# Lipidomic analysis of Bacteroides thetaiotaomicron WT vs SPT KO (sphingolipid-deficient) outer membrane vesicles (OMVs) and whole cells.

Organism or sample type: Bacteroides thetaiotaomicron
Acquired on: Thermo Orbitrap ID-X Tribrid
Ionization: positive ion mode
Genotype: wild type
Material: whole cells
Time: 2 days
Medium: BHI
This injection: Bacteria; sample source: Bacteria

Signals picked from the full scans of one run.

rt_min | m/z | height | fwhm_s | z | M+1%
7.24 | 923.376 | 3.1e5 | 6 | 1 | 37
7.24 | 514.483 | 2.8e5 | 5 | 1 | 33
7.24 | 785.435 | 2.6e5 | 3 | 2 | 83
7.24 | 937.391 | 1.9e5 | 7 | 1 | 48
7.24 | 943.409 | 1.1e5 | 7 | 1 | 53
7.24 | 1177.199 | 9.6e4 | 4 | 2 | 97
7.24 | 1173.658 | 9.4e4 | 2 | 2 | 91
7.24 | 1181.641 | 7.5e4 | 3 | 2 | 131
7.25 | 875.421 | 2.8e5 | 6 | 1 | 37
7.25 | 929.393 | 1.5e5 | 7 | - | -
7.25 | 664.455 | 1.4e5 | 6 | 1 | 45
7.25 | 965.364 | 1.2e5 | 3 | - | -
7.25 | 852.456 | 1.2e5 | 6 | 1 | 37
7.25 | 1166.208 | 8.4e4 | 5 | 2 | 114
7.26 | 799.967 | 2.6e5 | 5 | 2 | 80
7.26 | 846.550 | 2.0e5 | 3 | 1 | 35
7.26 | 853.440 | 9.3e4 | 6 | 1 | 37
7.26 | 661.479 | 5.3e5 | 5 | 1 | 39
7.26 | 683.461 | 4.3e5 | 3 | 1 | 45
7.26 | 670.444 | 3.8e5 | 6 | 1 | 42
7.26 | 807.950 | 2.3e5 | 5 | 2 | 72
7.26 | 678.505 | 1.3e5 | 3 | 1 | 30
7.26 | 767.471 | 9.9e4 | 3 | - | -
7.26 | 822.983 | 9.8e4 | 2 | - | -
7.26 | 558.313 | 8.2e4 | 5 | - | -
7.26 | 616.490 | 7.4e4 | 3 | - | -
7.27 | 524.504 | 4.2e5 | 7 | 1 | 38
7.27 | 890.468 | 4.1e5 | 3 | 1 | 43
7.27 | 788.976 | 3.2e5 | 5 | 2 | 89
7.27 | 810.958 | 2.8e5 | 6 | 2 | 85
7.27 | 803.508 | 1.9e5 | 2 | 2 | 76
7.27 | 507.441 | 1.9e5 | 4 | 1 | 34
7.27 | 952.439 | 1.8e5 | 3 | 1 | 43
7.27 | 828.944 | 1.6e5 | 5 | 2 | 96
7.27 | 581.453 | 1.5e5 | 3 | - | -
7.27 | 966.455 | 1.4e5 | 3 | 1 | 52
7.27 | 904.484 | 1.0e5 | 4 | - | -
7.28 | 657.505 | 3.7e5 | 3 | 1 | 40
7.28 | 540.426 | 3.7e5 | 3 | 1 | 34
7.28 | 679.487 | 3.0e5 | 3 | 1 | 42
